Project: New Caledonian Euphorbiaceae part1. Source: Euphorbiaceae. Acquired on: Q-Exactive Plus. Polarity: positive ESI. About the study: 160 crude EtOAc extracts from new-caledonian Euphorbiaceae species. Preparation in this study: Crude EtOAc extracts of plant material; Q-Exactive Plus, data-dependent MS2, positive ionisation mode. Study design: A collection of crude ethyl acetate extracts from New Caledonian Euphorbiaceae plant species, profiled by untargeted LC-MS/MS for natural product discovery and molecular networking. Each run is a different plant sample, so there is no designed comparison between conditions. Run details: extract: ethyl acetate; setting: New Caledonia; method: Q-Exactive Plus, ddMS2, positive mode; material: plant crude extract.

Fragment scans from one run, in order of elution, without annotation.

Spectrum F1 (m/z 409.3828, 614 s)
- 64.0346 (28)
- 69.0703 (23)
- 81.0703 (52)
- 95.0857 (100)
- 107.0855 (25)
- 109.1012 (81)
- 121.1012 (30)
- 123.1168 (51)
- 135.1167 (27)
- 137.1323 (46)
- 149.1321 (27)
- 163.1479 (25)
- 177.1634 (19)
- 191.1792 (19)

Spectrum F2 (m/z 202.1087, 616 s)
- 68.0499 (2)
- 79.0295 (4)
- 93.0450 (4)
- 95.0606 (2)
- 119.0603 (4)
- 120.0557 (14)
- 121.0638 (4)
- 134.0711 (4)
- 145.1010 (4)
- 161.0821 (100)
- 162.0879 (5)
- 175.0977 (3)
- 179.0925 (5)
- 202.1089 (12)

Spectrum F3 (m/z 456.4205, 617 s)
- 57.0706 (3)
- 60.0451 (11)
- 69.0705 (3)
- 70.0657 (4)
- 71.0861 (3)
- 81.0704 (19)
- 93.0702 (4)
- 95.0860 (5)
- 107.0859 (4)
- 109.1014 (4)
- 111.1170 (3)
- 161.1325 (3)
- 397.3835 (3)
- 456.4200 (100)

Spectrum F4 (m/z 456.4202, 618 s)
- 57.0706 (5)
- 60.0450 (19)
- 69.0705 (5)
- 70.0657 (8)
- 71.0860 (5)
- 81.0703 (33)
- 93.0702 (8)
- 95.0857 (9)
- 97.1014 (5)
- 107.0858 (6)
- 109.1014 (6)
- 147.1164 (4)
- 161.1321 (4)
- 456.4196 (100)

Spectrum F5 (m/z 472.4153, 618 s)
- 57.0706 (8)
- 58.0295 (21)
- 69.0705 (11)
- 71.0861 (10)
- 81.0704 (24)
- 95.0862 (12)
- 107.0855 (8)
- 147.1172 (13)
- 159.1166 (13)
- 161.1325 (8)
- 395.3670 (16)
- 454.4046 (100)
- 455.4076 (20)
- 472.4150 (92)

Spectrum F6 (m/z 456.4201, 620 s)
- 57.0706 (3)
- 60.0451 (12)
- 69.0704 (3)
- 70.0657 (6)
- 71.0860 (5)
- 81.0704 (22)
- 93.0703 (5)
- 95.0858 (6)
- 105.0702 (3)
- 107.0859 (4)
- 109.1014 (5)
- 147.1168 (3)
- 438.4098 (3)
- 456.4200 (100)

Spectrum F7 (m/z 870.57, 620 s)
- 459.2173 (17)
- 460.2243 (7)
- 461.2319 (3)
- 492.2516 (4)
- 519.2384 (10)
- 520.2436 (3)
- 531.2394 (6)
- 532.2452 (4)
- 533.2547 (100)
- 560.2429 (3)
- 577.2453 (3)
- 591.2598 (3)
- 592.2677 (36)
- 593.2756 (65)

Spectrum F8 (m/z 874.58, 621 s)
- 459.2162 (7)
- 460.2216 (15)
- 461.2264 (17)
- 462.2351 (8)
- 521.2436 (7)
- 533.2542 (34)
- 534.2580 (100)
- 535.2610 (97)
- 536.2644 (22)
- 592.2686 (7)
- 593.2725 (38)
- 594.2775 (79)
- 595.2813 (71)
- 596.2839 (17)

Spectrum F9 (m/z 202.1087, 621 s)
- 79.0295 (5)
- 93.0451 (5)
- 119.0603 (4)
- 120.0557 (15)
- 121.0636 (5)
- 134.0714 (5)
- 145.1011 (2)
- 161.0821 (100)
- 162.0874 (4)
- 175.0980 (2)
- 179.0928 (7)
- 202.1084 (16)

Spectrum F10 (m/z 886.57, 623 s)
- 459.2184 (14)
- 460.2227 (13)
- 475.2100 (18)
- 531.2397 (19)
- 533.2553 (100)
- 534.2596 (56)
- 535.2593 (18)
- 547.2336 (38)
- 548.2385 (22)
- 549.2496 (46)
- 606.2847 (24)
- 607.2918 (87)
- 608.2863 (57)
- 609.2723 (18)

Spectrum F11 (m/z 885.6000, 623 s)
- 459.2180 (12)
- 460.2230 (6)
- 461.2321 (5)
- 475.2049 (5)
- 519.2397 (5)
- 533.2551 (100)
- 534.2596 (24)
- 535.2755 (14)
- 547.2335 (31)
- 548.2382 (6)
- 549.2505 (14)
- 606.2847 (24)
- 607.2921 (78)
- 608.2872 (19)

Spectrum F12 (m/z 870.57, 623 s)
- 459.2184 (18)
- 460.2249 (7)
- 461.2322 (3)
- 492.2531 (4)
- 519.2397 (9)
- 520.2449 (3)
- 531.2404 (7)
- 532.2465 (5)
- 533.2557 (100)
- 560.2426 (3)
- 577.2455 (3)
- 591.2611 (3)
- 592.2689 (35)
- 593.2767 (56)

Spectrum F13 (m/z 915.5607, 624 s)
- 475.2108 (11)
- 476.2181 (10)
- 531.2390 (41)
- 535.2311 (12)
- 548.2401 (12)
- 549.2495 (100)
- 550.2516 (17)
- 577.2438 (58)
- 591.2595 (27)
- 592.2647 (12)
- 608.2628 (26)
- 609.2698 (62)
- 610.2742 (11)
- 637.2648 (23)

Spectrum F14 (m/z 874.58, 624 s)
- 459.2180 (6)
- 460.2220 (17)
- 461.2267 (17)
- 462.2332 (10)
- 521.2463 (6)
- 533.2549 (36)
- 534.2585 (100)
- 535.2615 (100)
- 536.2648 (21)
- 592.2680 (7)
- 593.2734 (39)
- 594.2780 (80)
- 595.2821 (69)
- 596.2847 (16)

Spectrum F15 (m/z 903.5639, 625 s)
- 459.2181 (65)
- 460.2260 (62)
- 492.2593 (36)
- 519.2411 (100)
- 520.2460 (34)
- 531.2419 (74)
- 533.2569 (80)
- 537.2551 (38)
- 565.2430 (44)
- 591.2610 (42)
- 592.2694 (94)
- 593.2455 (39)
- 597.2701 (39)
- 625.2659 (51)

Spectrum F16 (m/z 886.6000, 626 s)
- 459.2200 (12)
- 460.2249 (10)
- 475.2121 (11)
- 531.2410 (9)
- 533.2568 (100)
- 534.2607 (52)
- 535.2618 (16)
- 547.2349 (21)
- 548.2395 (12)
- 549.2512 (34)
- 606.2856 (22)
- 607.2933 (79)
- 608.2917 (51)
- 609.2790 (9)

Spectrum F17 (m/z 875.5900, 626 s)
- 460.2229 (13)
- 461.2266 (19)
- 462.2308 (14)
- 521.2491 (6)
- 533.2554 (17)
- 534.2590 (63)
- 535.2622 (100)
- 536.2653 (68)
- 537.2674 (10)
- 593.2745 (17)
- 594.2781 (55)
- 595.2820 (77)
- 596.2856 (56)
- 597.2885 (10)

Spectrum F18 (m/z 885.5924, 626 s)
- 459.2180 (11)
- 460.2244 (6)
- 519.2408 (4)
- 531.2424 (4)
- 532.2495 (4)
- 533.2557 (100)
- 534.2596 (23)
- 535.2751 (13)
- 547.2336 (16)
- 548.2378 (5)
- 549.2507 (9)
- 606.2842 (24)
- 607.2923 (84)
- 608.2932 (18)

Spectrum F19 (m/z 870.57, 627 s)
- 459.2175 (18)
- 460.2242 (7)
- 461.2315 (4)
- 492.2524 (4)
- 505.2196 (3)
- 519.2386 (9)
- 520.2448 (3)
- 531.2393 (7)
- 532.2457 (5)
- 533.2548 (100)
- 577.2452 (3)
- 591.2593 (3)
- 592.2678 (35)
- 593.2757 (57)

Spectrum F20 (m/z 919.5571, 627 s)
- 475.2109 (43)
- 476.2179 (21)
- 491.2458 (32)
- 535.2274 (37)
- 547.2341 (44)
- 548.2412 (25)
- 549.2505 (89)
- 550.2540 (17)
- 563.2714 (24)
- 579.2645 (24)
- 581.2397 (31)
- 607.2548 (66)
- 608.2624 (100)
- 609.2681 (19)

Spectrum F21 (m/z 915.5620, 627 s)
- 475.2100 (13)
- 531.2392 (43)
- 532.2417 (10)
- 535.2350 (13)
- 548.2415 (10)
- 549.2496 (100)
- 550.2529 (20)
- 577.2443 (60)
- 578.2468 (11)
- 591.2603 (28)
- 608.2619 (25)
- 609.2700 (62)
- 610.2730 (10)
- 637.2647 (26)

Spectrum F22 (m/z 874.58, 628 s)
- 459.2184 (6)
- 460.2218 (17)
- 461.2263 (17)
- 462.2329 (8)
- 521.2473 (7)
- 533.2546 (36)
- 534.2582 (100)
- 535.2613 (98)
- 536.2643 (19)
- 592.2683 (6)
- 593.2733 (36)
- 594.2776 (80)
- 595.2816 (66)
- 596.2850 (15)

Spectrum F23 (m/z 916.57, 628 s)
- 476.2193 (14)
- 531.2405 (35)
- 532.2446 (20)
- 549.2510 (100)
- 550.2543 (54)
- 577.2456 (57)
- 578.2499 (31)
- 591.2617 (25)
- 592.2656 (17)
- 608.2639 (24)
- 609.2715 (63)
- 610.2751 (29)
- 637.2663 (22)
- 638.2704 (13)

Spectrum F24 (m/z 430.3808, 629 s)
- 57.0706 (5)
- 71.0864 (3)
- 151.0755 (3)
- 164.0833 (33)
- 165.0911 (100)
- 166.0947 (7)
- 205.1226 (12)
- 311.2945 (7)
- 401.1759 (3)
- 402.1804 (3)
- 403.1940 (4)
- 415.1517 (10)
- 416.1565 (4)
- 430.3776 (7)

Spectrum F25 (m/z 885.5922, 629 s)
- 459.2192 (12)
- 460.2244 (10)
- 475.2114 (7)
- 533.2559 (100)
- 534.2593 (54)
- 535.2733 (20)
- 536.2769 (8)
- 547.2339 (12)
- 548.2390 (8)
- 549.2501 (19)
- 606.2844 (22)
- 607.2923 (85)
- 608.2951 (47)
- 609.2827 (7)

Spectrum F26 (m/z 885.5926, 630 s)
- 459.2186 (11)
- 460.2239 (5)
- 461.2339 (5)
- 506.2697 (4)
- 531.2403 (4)
- 532.2477 (5)
- 533.2563 (100)
- 534.2606 (22)
- 535.2731 (13)
- 547.2349 (13)
- 549.2533 (4)
- 606.2854 (24)
- 607.2932 (81)
- 608.2958 (19)

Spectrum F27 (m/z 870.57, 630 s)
- 459.2176 (18)
- 460.2241 (7)
- 461.2328 (3)
- 492.2523 (4)
- 519.2388 (10)
- 520.2440 (3)
- 531.2396 (7)
- 532.2457 (5)
- 533.2549 (100)
- 560.2415 (3)
- 577.2452 (3)
- 591.2601 (4)
- 592.2679 (36)
- 593.2758 (58)

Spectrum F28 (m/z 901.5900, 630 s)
- 64.0920 (25)
- 475.2126 (34)
- 503.2452 (78)
- 515.2447 (26)
- 521.2580 (36)
- 531.2398 (91)
- 532.2430 (18)
- 548.2418 (29)
- 549.2502 (100)
- 550.2571 (32)
- 551.2673 (20)
- 559.2344 (51)
- 605.2762 (43)
- 623.2876 (50)

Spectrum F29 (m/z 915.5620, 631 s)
- 475.2109 (11)
- 476.2182 (10)
- 531.2396 (31)
- 535.2340 (16)
- 548.2402 (10)
- 549.2501 (100)
- 550.2540 (18)
- 577.2447 (61)
- 578.2470 (12)
- 591.2606 (25)
- 608.2641 (26)
- 609.2706 (56)
- 610.2719 (11)
- 637.2645 (25)

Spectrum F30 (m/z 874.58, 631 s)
- 459.2162 (5)
- 460.2204 (15)
- 461.2252 (17)
- 462.2323 (10)
- 520.2407 (6)
- 533.2535 (34)
- 534.2568 (100)
- 535.2601 (100)
- 536.2626 (20)
- 592.2667 (6)
- 593.2717 (39)
- 594.2761 (80)
- 595.2802 (69)
- 596.2832 (14)
